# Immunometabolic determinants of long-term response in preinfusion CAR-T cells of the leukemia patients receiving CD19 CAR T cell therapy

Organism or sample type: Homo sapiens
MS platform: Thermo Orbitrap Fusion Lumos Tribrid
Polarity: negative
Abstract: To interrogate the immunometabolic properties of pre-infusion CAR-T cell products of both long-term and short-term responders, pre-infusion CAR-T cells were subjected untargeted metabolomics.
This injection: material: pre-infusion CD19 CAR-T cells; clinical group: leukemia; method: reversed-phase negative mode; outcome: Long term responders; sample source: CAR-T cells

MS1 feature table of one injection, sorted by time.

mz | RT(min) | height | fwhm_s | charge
201.6819 | 6.13 | 6.1e4 | 3 | -
138.0198 | 6.14 | 1.8e5 | 3 | -
257.1397 | 6.14 | 4.5e4 | 7 | -
202.0898 | 6.15 | 2.6e5 | 9 | -
145.0873 | 6.17 | 1.3e5 | 4 | -
202.0517 | 6.17 | 7.4e4 | 9 | -
159.1030 | 6.17 | 4.4e4 | 6 | -
202.0434 | 6.18 | 6.6e4 | 14 | -
242.9436 | 6.20 | 4.9e4 | 150 | -
259.0014 | 6.24 | 2.8e5 | 38 | 1
201.6825 | 6.25 | 7.8e4 | 8 | -
249.0324 | 6.25 | 5.7e4 | 3 | -
137.0247 | 6.28 | 9.9e4 | 9 | 1
315.1453 | 6.28 | 7.7e4 | 5 | -
180.9899 | 6.29 | 2.3e5 | 24 | -
223.0285 | 6.29 | 1.4e5 | 3 | -
202.4736 | 6.30 | 9.1e4 | 9 | -
196.0259 | 6.30 | 6.1e4 | 5 | -
202.0549 | 6.31 | 1.2e5 | 8 | -
371.0309 | 6.31 | 7.6e4 | 3 | -
202.0505 | 6.32 | 1.0e5 | 9 | -
223.0954 | 6.33 | 8.1e4 | 4 | -
808.3122 | 6.33 | 5.2e4 | 9 | -
206.9880 | 6.36 | 1.1e5 | 13 | -
188.9983 | 6.36 | 9.5e4 | 56 | -
185.0822 | 6.36 | 8.1e4 | 7 | -
210.9999 | 6.37 | 1.8e5 | 27 | -
514.2851 | 6.37 | 9.2e4 | 3 | 1
244.9858 | 6.38 | 1.3e5 | 25 | -
193.0100 | 6.39 | 5.7e4 | 42 | -
196.9857 | 6.40 | 5.8e4 | 33 | -
187.0191 | 6.40 | 4.9e4 | 46 | -
168.0306 | 6.42 | 6.8e4 | 7 | -
202.0561 | 6.44 | 2.0e5 | 4 | -
273.0171 | 6.44 | 1.9e5 | 91 | -
202.1055 | 6.44 | 8.7e4 | 3 | -
159.1030 | 6.44 | 6.5e4 | 5 | -
241.0545 | 6.46 | 4.6e4 | 4 | -
259.1554 | 6.48 | 7.0e4 | 3 | -
257.1397 | 6.48 | 6.1e4 | 4 | -
228.1607 | 6.49 | 1.9e5 | 3 | -
299.0268 | 6.49 | 8.7e4 | 3 | -
202.0395 | 6.49 | 5.1e4 | 7 | -
202.0449 | 6.52 | 9.1e4 | 9 | -
202.1088 | 6.52 | 5.9e4 | 14 | -
146.9662 | 6.54 | 2.4e5 | 176 | -
202.0572 | 6.56 | 2.1e5 | 13 | -
192.9900 | 6.58 | 2.7e5 | 45 | -
207.0660 | 6.60 | 4.6e4 | 4 | -
201.0002 | 6.60 | 6.4e4 | 69 | -
223.0200 | 6.61 | 7.3e4 | 137 | -
207.0050 | 6.65 | 6.8e4 | 22 | -
201.6858 | 6.66 | 1.2e5 | 7 | -
164.9972 | 6.66 | 1.0e5 | 54 | -
202.0559 | 6.71 | 1.7e5 | 22 | -
173.1187 | 6.72 | 9.7e4 | 4 | -
142.9928 | 6.72 | 6.3e4 | 137 | -
237.1110 | 6.73 | 6.6e4 | 3 | -
231.0065 | 6.74 | 1.6e5 | 14 | -
202.0481 | 6.74 | 1.1e5 | 15 | -
202.1121 | 6.74 | 6.6e4 | 17 | -
808.3115 | 6.74 | 6.6e4 | 6 | -
152.0357 | 6.75 | 2.9e5 | 5 | 1
287.0328 | 6.75 | 7.8e4 | 76 | -
183.0050 | 6.75 | 6.8e4 | 6 | -
211.0977 | 6.76 | 7.8e4 | 7 | -
201.9992 | 6.76 | 5.2e4 | 21 | -
236.0966 | 6.77 | 1.3e5 | 4 | -
167.1081 | 6.77 | 7.0e4 | 3 | -
202.4759 | 6.78 | 9.1e4 | 6 | -
202.0612 | 6.80 | 3.3e5 | 37 | -
208.9841 | 6.80 | 1.9e5 | 15 | -
159.1030 | 6.80 | 8.9e4 | 5 | -
417.2136 | 6.80 | 4.7e4 | 3 | -
207.0052 | 6.80 | 4.7e4 | 5 | -
808.3120 | 6.81 | 7.4e4 | 4 | -
129.9760 | 6.81 | 6.5e4 | 182 | -
216.9931 | 6.82 | 7.6e4 | 10 | -
176.9982 | 6.83 | 2.0e5 | 14 | -
294.0657 | 6.83 | 5.9e4 | 4 | -
152.9972 | 6.84 | 2.5e5 | 11 | -
273.1711 | 6.84 | 6.4e4 | 3 | -
357.0620 | 6.85 | 5.6e4 | 2 | -
213.0152 | 6.86 | 1.2e5 | 7 | -
239.1294 | 6.87 | 4.6e4 | 3 | -
305.0234 | 6.89 | 1.8e5 | 85 | -
201.6841 | 6.90 | 1.2e5 | 7 | -
132.9910 | 6.90 | 7.0e4 | 28 | -
224.9794 | 6.91 | 6.2e4 | 9 | -
207.0055 | 6.94 | 5.5e4 | 12 | -
210.9827 | 6.94 | 5.3e4 | 63 | -
315.0274 | 6.95 | 8.1e4 | 84 | -
224.9965 | 6.97 | 2.0e5 | 38 | -
205.0087 | 6.97 | 1.6e5 | 42 | -
514.2846 | 6.97 | 1.1e5 | 4 | 1
202.0492 | 6.97 | 9.0e4 | 9 | -
245.0037 | 6.97 | 1.8e5 | 63 | -
173.1187 | 6.99 | 8.3e4 | 7 | -
201.9990 | 7.00 | 6.4e4 | 10 | -
309.1019 | 7.00 | 5.2e4 | 3 | -
204.9886 | 7.01 | 2.4e5 | 37 | -
241.0105 | 7.01 | 2.1e5 | 65 | -
431.2292 | 7.02 | 7.7e4 | 3 | -
158.9789 | 7.02 | 7.5e4 | 190 | -
207.0058 | 7.02 | 4.8e4 | 6 | -
195.0078 | 7.02 | 4.7e4 | 26 | -
190.9942 | 7.03 | 1.1e5 | 58 | -
180.9925 | 7.03 | 5.1e4 | 16 | -
225.0153 | 7.03 | 4.8e4 | 35 | -
209.0033 | 7.04 | 1.7e5 | 38 | -
145.0085 | 7.04 | 9.2e4 | 5 | -
191.0138 | 7.04 | 6.1e4 | 62 | -
247.0200 | 7.04 | 4.7e4 | 71 | -
276.9920 | 7.05 | 3.2e5 | 13 | -
116.9960 | 7.06 | 1.1e5 | 67 | -
202.4733 | 7.07 | 1.5e5 | 2 | -
223.0003 | 7.09 | 3.3e5 | 26 | -
253.0105 | 7.09 | 9.6e4 | 96 | -
170.9879 | 7.10 | 2.0e5 | 42 | -
202.4752 | 7.10 | 1.8e5 | 21 | -
249.0229 | 7.10 | 1.5e5 | 4 | -
185.0034 | 7.10 | 9.9e4 | 67 | -
168.9901 | 7.10 | 5.6e4 | 5 | -
202.0254 | 7.10 | 5.3e4 | 5 | -
174.9992 | 7.11 | 1.7e5 | 5 | -
251.1271 | 7.11 | 6.6e4 | 3 | -
202.1183 | 7.11 | 4.5e4 | 7 | -
179.0716 | 7.12 | 7.9e4 | 5 | -
241.1446 | 7.12 | 5.1e4 | 6 | -
202.0581 | 7.15 | 2.9e5 | 7 | -
202.1088 | 7.15 | 8.1e4 | 32 | -
255.0701 | 7.15 | 6.6e4 | 4 | -
239.0134 | 7.15 | 5.3e4 | 8 | -
540.3313 | 7.17 | 4.7e4 | 33 | -
234.9839 | 7.18 | 7.9e4 | 16 | -
316.9484 | 7.18 | 5.6e4 | 98 | -
274.9765 | 7.18 | 4.5e4 | 6 | -
197.0217 | 7.19 | 1.6e5 | 3 | -
199.0203 | 7.19 | 4.4e4 | 28 | -
186.9993 | 7.20 | 1.8e5 | 16 | -
198.9840 | 7.20 | 1.0e5 | 11 | -
179.0127 | 7.20 | 6.4e4 | 48 | -
227.0132 | 7.20 | 5.4e4 | 77 | -
301.0486 | 7.20 | 4.4e4 | 37 | -
178.2919 | 7.20 | 4.4e4 | 9 | -
260.9976 | 7.21 | 2.3e5 | 19 | -
333.0178 | 7.21 | 1.8e5 | 89 | -
287.2231 | 7.21 | 9.3e4 | 10 | -
267.0263 | 7.21 | 5.2e4 | 54 | -
166.0513 | 7.22 | 2.9e5 | 5 | -
255.0065 | 7.23 | 2.0e5 | 57 | -
130.9928 | 7.23 | 1.4e5 | 6 | -
256.1922 | 7.23 | 4.5e4 | 2 | -
268.9858 | 7.24 | 2.9e5 | 13 | -
321.0174 | 7.24 | 1.9e5 | 82 | -
194.9890 | 7.24 | 1.6e5 | 13 | -
255.0265 | 7.24 | 9.9e4 | 87 | -
347.1618 | 7.24 | 8.7e4 | 3 | -
241.0470 | 7.24 | 6.3e4 | 3 | -
250.9952 | 7.26 | 1.6e5 | 95 | -
337.0299 | 7.27 | 2.2e5 | 48 | -
212.9979 | 7.27 | 1.4e5 | 48 | -
202.9918 | 7.27 | 1.2e5 | 69 | -
169.0087 | 7.27 | 7.8e4 | 19 | -
299.1866 | 7.27 | 5.0e4 | 6 | -
441.0573 | 7.27 | 4.6e4 | 24 | -
215.0139 | 7.27 | 4.5e4 | 104 | -
191.9469 | 7.27 | 4.5e4 | 86 | -
197.0043 | 7.28 | 2.2e5 | 21 | -
221.0822 | 7.28 | 1.1e5 | 5 | -
335.0340 | 7.28 | 7.8e4 | 59 | -
228.9943 | 7.29 | 4.8e4 | 5 | -
298.1567 | 7.30 | 1.2e5 | 18 | -
202.1152 | 7.30 | 6.3e4 | 13 | -
260.9798 | 7.31 | 1.0e5 | 39 | -
239.0132 | 7.31 | 5.5e4 | 9 | -
173.1187 | 7.31 | 1.7e5 | 3 | -
269.0224 | 7.31 | 1.4e5 | 37 | -
219.0055 | 7.31 | 1.2e5 | 64 | -
207.0055 | 7.31 | 7.1e4 | 10 | -
303.0076 | 7.32 | 2.6e5 | 62 | -
201.6858 | 7.32 | 2.1e5 | 9 | -
146.9878 | 7.32 | 1.5e5 | 6 | -
265.0107 | 7.32 | 1.4e5 | 67 | -
319.0391 | 7.32 | 1.1e5 | 49 | -
180.9901 | 7.34 | 1.0e5 | 5 | -
211.0189 | 7.34 | 8.0e4 | 54 | -
171.0077 | 7.34 | 5.0e4 | 131 | -
248.9797 | 7.36 | 1.6e5 | 17 | -
227.1292 | 7.36 | 1.5e5 | 3 | -
297.0476 | 7.36 | 1.5e5 | 3 | -
216.9900 | 7.36 | 1.5e5 | 43 | -
315.1820 | 7.36 | 7.8e4 | 2 | -
217.0092 | 7.36 | 7.3e4 | 58 | -
251.0929 | 7.37 | 2.9e5 | 3 | -
333.0550 | 7.37 | 5.6e4 | 25 | -
202.1200 | 7.39 | 8.3e4 | 7 | -
202.0441 | 7.40 | 1.8e5 | 14 | -
178.9936 | 7.40 | 1.3e5 | 34 | -
249.0160 | 7.40 | 1.0e5 | 39 | -
339.2006 | 7.40 | 9.6e4 | 34 | -
229.0096 | 7.41 | 2.8e5 | 29 | -
166.0513 | 7.41 | 1.4e5 | 3 | -
237.0159 | 7.41 | 7.3e4 | 67 | -
259.0200 | 7.41 | 5.4e4 | 27 | -
239.0138 | 7.41 | 4.8e4 | 4 | -
299.0330 | 7.41 | 4.6e4 | 44 | -
521.0270 | 7.41 | 4.4e4 | 22 | -
214.9940 | 7.43 | 3.3e5 | 28 | -
353.0245 | 7.43 | 1.7e5 | 66 | -
162.9991 | 7.43 | 1.2e5 | 4 | -
347.0339 | 7.43 | 8.5e4 | 64 | -
289.0286 | 7.43 | 8.1e4 | 37 | -
226.9946 | 7.44 | 2.0e5 | 68 | -
285.2076 | 7.44 | 1.2e5 | 11 | -
121.0447 | 7.44 | 1.2e5 | 258 | -
275.0131 | 7.44 | 1.0e5 | 58 | -
174.9994 | 7.45 | 6.4e4 | 11 | -
201.9070 | 7.45 | 4.7e4 | 9 | -
248.0041 | 7.45 | 4.4e4 | 8 | -
259.0008 | 7.46 | 3.0e5 | 34 | -
154.9929 | 7.46 | 1.3e5 | 36 | -
202.0377 | 7.46 | 1.1e5 | 6 | -
319.0019 | 7.47 | 2.7e5 | 90 | -
187.1343 | 7.47 | 8.2e4 | 6 | -
257.0038 | 7.47 | 1.3e5 | 51 | -
284.9808 | 7.47 | 9.5e4 | 20 | -
255.1606 | 7.47 | 5.3e4 | 2 | -
262.9948 | 7.48 | 2.8e5 | 60 | -
233.0046 | 7.48 | 9.7e4 | 95 | -
297.0474 | 7.48 | 7.9e4 | 3 | -
140.9963 | 7.48 | 5.0e4 | 37 | -
243.0250 | 7.48 | 5.0e4 | 16 | -
236.9963 | 7.49 | 2.3e5 | 51 | -
202.0371 | 7.49 | 1.2e5 | 8 | -
193.0090 | 7.49 | 5.2e4 | 24 | -
236.9797 | 7.50 | 2.4e5 | 4 | -
202.0487 | 7.51 | 1.8e5 | 7 | -
193.0099 | 7.51 | 4.9e4 | 7 | -
202.4725 | 7.52 | 2.4e5 | 11 | -
197.0219 | 7.52 | 6.4e4 | 3 | -
287.2231 | 7.52 | 5.9e4 | 6 | -
272.9800 | 7.52 | 4.7e4 | 9 | -
287.0130 | 7.53 | 3.1e5 | 41 | -
252.9911 | 7.53 | 2.3e5 | 51 | -
487.0427 | 7.53 | 5.6e4 | 21 | -
257.1763 | 7.53 | 5.4e4 | 3 | -
331.0395 | 7.53 | 5.0e4 | 26 | -
539.0358 | 7.53 | 4.5e4 | 4 | -
272.9975 | 7.55 | 3.1e5 | 45 | -
202.0438 | 7.55 | 1.8e5 | 6 | -
277.0104 | 7.55 | 1.4e5 | 50 | -
309.0170 | 7.55 | 1.3e5 | 53 | -
209.1547 | 7.56 | 2.1e5 | 3 | -
253.1449 | 7.56 | 2.0e5 | 3 | -
294.9828 | 7.56 | 1.8e5 | 6 | -
251.0123 | 7.56 | 1.2e5 | 45 | -
279.0262 | 7.56 | 5.0e4 | 41 | -
311.0327 | 7.56 | 4.4e4 | 27 | -
326.9892 | 7.57 | 2.7e5 | 41 | -
310.9954 | 7.57 | 1.7e5 | 55 | -
317.0235 | 7.57 | 1.4e5 | 64 | -
351.0456 | 7.57 | 1.1e5 | 35 | -
202.1189 | 7.57 | 1.0e5 | 11 | -
329.0235 | 7.57 | 9.7e4 | 59 | -
367.0402 | 7.57 | 7.6e4 | 45 | -
549.0209 | 7.57 | 4.4e4 | 3 | -
316.9871 | 7.58 | 2.6e5 | 19 | -
230.9874 | 7.58 | 2.1e5 | 7 | -
288.9919 | 7.58 | 2.0e5 | 70 | -
261.0160 | 7.58 | 1.7e5 | 37 | -
285.0169 | 7.58 | 1.2e5 | 82 | -
245.0213 | 7.58 | 7.0e4 | 39 | -
267.0067 | 7.59 | 2.5e5 | 50 | -
221.0039 | 7.59 | 8.1e4 | 124 | -
207.0057 | 7.59 | 6.8e4 | 17 | -
187.9422 | 7.59 | 5.4e4 | 34 | -
551.0179 | 7.59 | 4.8e4 | 7 | -
511.0416 | 7.59 | 4.7e4 | 6 | -
248.0802 | 7.59 | 4.7e4 | 39 | -
248.9965 | 7.60 | 2.6e5 | 40 | -
242.9872 | 7.60 | 2.5e5 | 31 | -
295.0013 | 7.60 | 2.5e5 | 57 | -
235.0002 | 7.60 | 1.8e5 | 64 | -
379.0403 | 7.60 | 9.6e4 | 43 | -
808.2857 | 7.60 | 9.6e4 | 13 | -
301.0286 | 7.60 | 8.1e4 | 34 | -
166.9933 | 7.60 | 6.6e4 | 75 | -
323.0329 | 7.60 | 5.5e4 | 16 | -
523.0045 | 7.60 | 4.8e4 | 8 | -
492.9945 | 7.60 | 4.5e4 | 7 | -
207.9304 | 7.60 | 4.4e4 | 7 | -
280.9857 | 7.61 | 3.1e5 | 42 | -
315.0080 | 7.61 | 2.4e5 | 53 | -
286.9766 | 7.61 | 1.4e5 | 5 | -
297.0172 | 7.61 | 1.2e5 | 63 | -
199.0001 | 7.61 | 8.2e4 | 56 | -
436.9881 | 7.61 | 6.0e4 | 11 | -
296.9797 | 7.61 | 2.5e5 | 8 | -
291.0267 | 7.61 | 5.9e4 | 31 | -
281.0031 | 7.62 | 2.5e5 | 43 | -
231.0056 | 7.62 | 1.7e5 | 53 | -
202.0481 | 7.63 | 2.0e5 | 3 | -
543.0308 | 7.63 | 7.1e4 | 8 | -
322.9778 | 7.63 | 5.0e4 | 7 | -
335.0143 | 7.64 | 2.5e5 | 56 | -
808.3133 | 7.64 | 1.5e5 | 9 | -
349.0298 | 7.64 | 1.1e5 | 62 | -
281.0224 | 7.64 | 9.0e4 | 45 | -
365.0609 | 7.64 | 4.7e4 | 6 | -
118.9251 | 7.64 | 4.4e4 | 11 | -
341.0236 | 7.65 | 1.2e5 | 54 | -
310.9778 | 7.65 | 5.7e4 | 6 | -
342.9832 | 7.66 | 1.6e5 | 49 | -
385.0307 | 7.66 | 1.5e5 | 51 | -
293.0225 | 7.66 | 1.1e5 | 35 | -
173.0035 | 7.66 | 5.6e4 | 114 | -
272.9799 | 7.66 | 4.7e4 | 10 | -
100.9338 | 7.66 | 4.7e4 | 8 | -
573.0210 | 7.66 | 4.6e4 | 8 | -
369.0362 | 7.68 | 2.1e5 | 36 | -
365.0242 | 7.68 | 1.8e5 | 70 | -
228.9946 | 7.68 | 8.0e4 | 4 | -
283.1922 | 7.68 | 6.3e4 | 13 | -
521.0457 | 7.68 | 5.9e4 | 9 | -
525.0012 | 7.69 | 5.1e4 | 6 | -
346.9949 | 7.70 | 3.2e5 | 58 | -
421.0498 | 7.70 | 4.5e4 | 6 | -
383.0152 | 7.71 | 3.2e5 | 61 | -
202.0487 | 7.71 | 2.9e5 | 6 | -
312.9922 | 7.71 | 2.4e5 | 46 | -
307.0194 | 7.71 | 2.3e5 | 29 | -
299.0132 | 7.71 | 2.2e5 | 52 | -
367.0206 | 7.71 | 2.2e5 | 49 | -
274.9950 | 7.71 | 2.0e5 | 67 | -
401.0426 | 7.71 | 2.0e5 | 38 | -
244.9847 | 7.71 | 1.7e5 | 43 | -
356.9804 | 7.71 | 7.8e4 | 10 | -
566.3474 | 7.71 | 6.6e4 | 11 | -
323.0327 | 7.71 | 5.5e4 | 2 | -
254.9871 | 7.72 | 2.6e5 | 30 | -
313.0097 | 7.72 | 2.2e5 | 46 | -
348.9929 | 7.72 | 2.1e5 | 58 | -
292.9860 | 7.72 | 1.8e5 | 51 | -
293.0039 | 7.72 | 1.6e5 | 73 | -
228.9903 | 7.72 | 1.5e5 | 44 | -
304.9859 | 7.72 | 1.2e5 | 109 | -
321.0357 | 7.72 | 4.9e4 | 22 | -
343.0391 | 7.72 | 4.8e4 | 6 | -
397.0676 | 7.72 | 4.8e4 | 6 | -
187.0983 | 7.72 | 4.7e4 | 5 | -
383.0520 | 7.73 | 9.9e4 | 31 | -
336.9930 | 7.74 | 2.8e5 | 57 | -
134.8949 | 7.74 | 5.7e4 | 37 | -
487.0426 | 7.74 | 4.8e4 | 5 | -
339.0261 | 7.75 | 1.5e5 | 41 | -
285.2077 | 7.75 | 6.2e4 | 3 | -
547.0430 | 7.75 | 5.8e4 | 9 | -
347.0143 | 7.75 | 2.2e5 | 44 | -
306.9829 | 7.75 | 1.4e5 | 22 | -
180.0669 | 7.75 | 7.2e4 | 3 | -
187.9422 | 7.75 | 5.9e4 | 8 | -
328.9867 | 7.76 | 1.7e5 | 27 | -
187.1344 | 7.76 | 1.6e5 | 4 | -
439.0395 | 7.76 | 1.1e5 | 67 | -
308.9801 | 7.76 | 6.8e4 | 24 | -
309.1715 | 7.76 | 6.7e4 | 2 | -
533.0075 | 7.76 | 6.4e4 | 4 | -
513.0005 | 7.76 | 5.5e4 | 3 | -
545.0075 | 7.76 | 5.4e4 | 4 | -
333.0358 | 7.76 | 4.4e4 | 3 | -
374.9900 | 7.77 | 3.3e5 | 41 | -
220.1474 | 7.77 | 1.7e5 | 3 | -
361.1644 | 7.77 | 1.5e5 | 3 | -
271.0193 | 7.77 | 9.4e4 | 43 | -
391.0404 | 7.77 | 8.0e4 | 43 | -
539.0176 | 7.77 | 6.5e4 | 17 | -
363.0457 | 7.77 | 5.2e4 | 18 | -
194.9249 | 7.77 | 4.7e4 | 6 | -
298.9766 | 7.78 | 1.9e5 | 9 | -
271.0012 | 7.78 | 1.5e5 | 98 | -
361.0300 | 7.78 | 1.1e5 | 53 | -
565.0336 | 7.78 | 7.4e4 | 24 | -
561.0208 | 7.78 | 6.0e4 | 12 | -
523.0608 | 7.78 | 5.4e4 | 20 | -
319.0196 | 7.79 | 2.1e5 | 35 | -
202.1181 | 7.79 | 1.1e5 | 11 | -
283.1921 | 7.79 | 9.0e4 | 10 | -
599.3219 | 7.79 | 9.0e4 | 22 | -
241.1447 | 7.80 | 1.3e5 | 7 | -
207.1383 | 7.80 | 1.2e5 | 6 | -
445.0498 | 7.80 | 6.5e4 | 7 | -
332.9986 | 7.81 | 3.3e5 | 47 | -
415.0216 | 7.81 | 3.1e5 | 59 | -
285.1266 | 7.81 | 1.8e5 | 5 | -
283.0192 | 7.81 | 9.5e4 | 39 | -
243.0066 | 7.81 | 9.5e4 | 94 | -
303.0262 | 7.81 | 8.6e4 | 46 | -
423.0468 | 7.81 | 7.1e4 | 19 | -
374.0144 | 7.81 | 6.8e4 | 25 | -
